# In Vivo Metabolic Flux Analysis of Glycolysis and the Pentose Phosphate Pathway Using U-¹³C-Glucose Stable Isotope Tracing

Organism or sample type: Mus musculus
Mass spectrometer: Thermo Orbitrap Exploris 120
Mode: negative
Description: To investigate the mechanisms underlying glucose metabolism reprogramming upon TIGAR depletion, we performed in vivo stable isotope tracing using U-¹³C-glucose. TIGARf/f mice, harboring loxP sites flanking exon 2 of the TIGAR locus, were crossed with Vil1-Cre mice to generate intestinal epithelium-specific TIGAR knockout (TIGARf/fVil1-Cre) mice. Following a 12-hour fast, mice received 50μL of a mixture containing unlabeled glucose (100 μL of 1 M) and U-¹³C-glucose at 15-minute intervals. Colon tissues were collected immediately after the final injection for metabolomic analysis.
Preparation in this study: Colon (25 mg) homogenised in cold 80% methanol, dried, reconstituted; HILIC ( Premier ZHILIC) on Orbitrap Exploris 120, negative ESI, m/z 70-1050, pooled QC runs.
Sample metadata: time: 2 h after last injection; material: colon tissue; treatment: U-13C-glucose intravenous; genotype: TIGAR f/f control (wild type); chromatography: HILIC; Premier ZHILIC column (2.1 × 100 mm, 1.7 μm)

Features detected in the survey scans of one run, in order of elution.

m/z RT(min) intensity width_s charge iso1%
557.1361 1.96 7.5e5 3 1 31
99.0088 1.96 7.4e5 3 1 6
268.0709 1.96 7.2e5 3 - -
202.0788 1.96 6.9e5 4 1 13
443.0355 1.96 5.4e5 5 - -
591.0740 1.96 4.7e5 3 - -
114.9341 1.96 4.0e5 4 - -
330.0692 1.96 3.6e5 3 1 17
112.9880 1.96 3.2e5 5 - -
71.0138 1.96 2.9e5 5 - -
203.0866 1.96 2.8e5 4 - -
444.0327 1.97 5.2e5 5 - -
384.0120 1.97 5.2e5 5 - -
158.9391 1.97 1.6e6 38 - -
349.0765 1.97 3.3e5 5 1 22
191.0197 1.97 2.3e5 5 - -
85.0295 1.97 2.2e5 4 - -
194.9058 1.98 1.1e6 1 - -
383.0143 1.98 2.4e5 5 1 16
168.9894 1.98 4.9e5 2 - -
160.9355 1.99 4.1e5 3 - -
114.9341 1.99 3.2e5 4 - -
409.0851 1.99 2.9e5 5 - -
134.0472 2.00 2.7e5 6 - -
134.0472 2.03 2.8e5 5 - -
160.9355 2.04 8.2e5 4 - -
238.9688 2.04 2.4e5 70 - -
211.9292 2.05 2.2e5 15 - -
229.9299 2.06 3.1e5 15 - -
154.9474 2.06 2.5e5 2 - -
411.9355 2.06 2.5e5 15 - -
271.9404 2.07 3.1e5 15 1 9
377.9851 2.07 2.1e5 17 - -
249.0075 2.09 5.0e5 3 1 8
114.9341 2.12 3.4e5 11 - -
117.0557 2.12 3.2e5 3 1 14
160.9357 2.13 1.1e6 1 - -
165.0750 2.13 4.2e5 2 - -
150.0421 2.13 3.9e5 2 1 11
265.1479 2.14 8.4e5 15 - -
173.0092 2.14 3.1e5 3 1 12
147.0452 2.14 9.1e5 4 1 9
168.9894 2.14 4.4e5 3 - -
306.0834 2.14 4.3e5 5 - -
154.9474 2.14 2.6e5 8 - -
190.0510 2.14 2.3e5 3 - -
322.0610 2.14 2.2e5 4 1 16
294.9397 2.14 2.1e5 3 - -
341.0314 2.15 1.0e6 5 1 14
280.0126 2.15 4.4e5 5 1 14
446.0891 2.15 4.0e5 3 1 23
340.0336 2.15 4.0e5 5 1 13
246.0748 2.15 3.6e5 5 1 12
292.9427 2.15 3.4e5 4 - -
134.0472 2.15 3.1e5 5 - -
142.9250 2.15 2.8e5 10 - -
299.0210 2.15 2.6e5 5 1 15
238.9128 2.16 3.7e5 11 - -
173.0091 2.16 2.9e5 3 - -
159.9392 2.16 4.3e5 12 - -
293.1799 2.17 2.2e5 14 - -
195.9058 2.17 2.3e5 20 - -
134.8947 2.18 2.5e5 12 - -
194.9059 2.19 1.5e6 14 - -
142.9250 2.19 3.1e5 3 - -
160.9355 2.21 1.3e6 1 - -
170.8333 2.21 2.2e5 4 - -
159.9392 2.21 4.3e5 4 1 6
142.9986 2.21 3.0e5 5 - -
118.9269 2.21 2.2e5 9 - -
89.0244 2.22 1.5e6 16 - -
160.9356 2.22 9.6e5 1 - -
154.9474 2.22 2.8e5 2 - -
142.9986 2.23 4.7e5 1 - -
173.0091 2.23 4.3e5 2 - -
168.9894 2.23 4.1e5 4 - -
217.0030 2.23 1.9e6 64 - -
85.0043 2.23 4.5e5 5 - -
103.0401 2.24 1.9e6 3 1 5
218.9583 2.24 3.0e5 53 - -
153.0306 2.24 3.0e5 1 - -
156.9909 2.24 2.7e5 3 - -
190.9860 2.24 2.6e5 38 - -
141.0170 2.25 8.4e5 17 - -
208.1190 2.25 7.5e5 4 1 8
222.1347 2.25 8.5e5 3 1 11
119.0170 2.25 2.4e5 1 - -
92.0345 2.25 2.3e5 3 - -
337.2346 2.26 2.2e5 3 1 15
265.0366 2.26 7.5e5 5 1 9
204.1241 2.26 6.9e5 3 1 11
293.2082 2.27 1.1e6 3 1 15
398.2660 2.27 5.3e5 3 1 22
243.0622 2.27 1.7e6 4 1 11
168.9893 2.27 4.4e5 3 - -
153.0306 2.27 4.2e5 4 1 9
323.2188 2.27 4.2e5 3 1 22
307.0472 2.28 1.9e6 5 - -
212.0904 2.28 8.9e5 4 1 12
163.0612 2.28 8.5e5 1 - -
116.9287 2.28 7.3e5 2 - -
379.1178 2.28 2.3e5 3 - -
283.1639 2.28 1.1e6 3 1 15
247.0260 2.28 4.2e5 4 1 8
272.0990 2.28 1.0e6 4 1 8
246.0282 2.28 7.3e5 4 1 9
377.1228 2.28 6.5e5 3 - -
288.0766 2.28 5.6e5 4 1 12
306.0493 2.28 5.6e5 5 - -
448.1963 2.28 4.4e5 2 - -
299.1379 2.28 3.5e5 2 1 14
343.1724 2.28 3.4e5 3 1 17
317.1017 2.28 3.3e5 3 - -
308.0447 2.28 2.6e5 4 - -
173.0091 2.28 2.5e5 1 - -
339.2136 2.28 2.4e5 2 1 20
92.0345 2.28 2.3e5 7 - -
179.0561 2.28 2.2e5 8 - -
449.1939 2.29 1.3e6 2 1 16
116.9285 2.29 1.3e6 1 - -
294.1559 2.29 9.6e5 2 1 15
158.9391 2.29 5.0e5 2 - -
88.0404 2.29 2.7e5 9 - -
142.9986 2.29 4.8e5 2 1 9
203.0866 2.29 2.7e5 11 - -
308.0506 2.29 2.5e5 4 - -
87.0087 2.29 2.2e5 10 - -
231.1350 2.30 8.0e5 2 1 12
396.2180 2.30 2.8e5 11 - -
187.1088 2.30 2.5e5 3 - -
223.0823 2.30 1.1e6 3 1 8
73.0295 2.30 3.3e5 12 - -
293.1755 2.30 3.3e5 3 - -
134.0472 2.30 2.9e5 4 - -
354.0761 2.30 2.9e5 3 - -
129.0194 2.30 2.8e5 9 - -
225.0075 2.30 2.2e5 2 - -
163.0612 2.31 1.6e6 2 1 8
112.9856 2.31 2.6e5 9 - -
137.0357 2.31 2.3e5 5 - -
160.0074 2.31 2.3e5 6 - -
166.0180 2.31 1.6e6 2 1 5
117.9287 2.31 3.7e5 2 - -
199.0379 2.32 2.8e5 2 - -
173.0091 2.33 5.5e5 7 - -
154.9474 2.33 2.8e5 2 - -
189.0339 2.33 6.5e5 3 - -
155.0462 2.33 5.1e5 2 1 8
158.9391 2.33 1.2e6 20 1 3
243.0180 2.34 1.1e6 3 1 10
159.9392 2.34 4.0e5 6 - -
117.9287 2.34 7.2e5 14 1 8
142.9986 2.34 4.6e5 2 - -
134.0472 2.34 2.7e5 7 - -
226.9964 2.35 5.5e5 13 - -
168.9894 2.36 4.1e5 8 - -
154.9474 2.36 3.7e5 6 - -
129.0194 2.36 2.4e5 4 - -
99.0088 2.37 3.8e5 8 - -
172.9579 2.37 2.4e5 18 - -
194.9059 2.37 1.4e6 17 - -
132.0125 2.38 4.0e5 1 - -
114.9341 2.38 3.6e5 10 - -
112.0404 2.38 2.5e5 2 - -
228.9934 2.38 2.2e5 12 - -
109.0407 2.38 4.7e5 3 1 8
278.0549 2.38 2.5e5 2 1 10
168.0137 2.39 2.7e5 1 - -
190.0180 2.39 2.7e5 2 - -
359.0159 2.39 2.3e5 5 - -
170.8332 2.39 3.0e5 4 - -
195.9058 2.39 2.3e5 16 - -
224.9067 2.40 3.0e5 7 - -
132.0125 2.40 5.2e5 4 1 6
134.8947 2.40 2.5e5 4 - -
260.8834 2.40 2.2e5 6 - -
112.0517 2.41 5.6e5 41 - -
170.8332 2.41 5.1e5 1 - -
159.9392 2.41 4.3e5 2 - -
144.0455 2.41 2.5e5 2 - -
106.9808 2.42 2.5e5 3 - -
79.9573 2.42 2.9e5 2 - -
124.0074 2.42 2.2e5 4 - -
142.9250 2.43 2.3e5 19 - -
160.9355 2.43 1.0e6 2 - -
160.9357 2.44 9.9e5 1 - -
114.0309 2.45 3.8e5 1 - -
238.9128 2.46 3.4e5 17 - -
94.9808 2.46 5.3e5 2 - -
199.0386 2.46 4.8e5 2 - -
196.0285 2.47 1.9e6 2 1 9
265.1479 2.47 8.0e5 18 1 15
97.0043 2.47 6.5e5 3 - -
114.0309 2.47 7.7e5 2 - -
344.0510 2.47 7.1e5 3 1 12
378.1206 2.47 4.3e5 3 1 18
476.1434 2.47 3.8e5 2 1 14
246.0282 2.47 2.9e5 5 - -
273.9754 2.47 2.8e5 4 - -
345.0488 2.47 2.7e5 2 - -
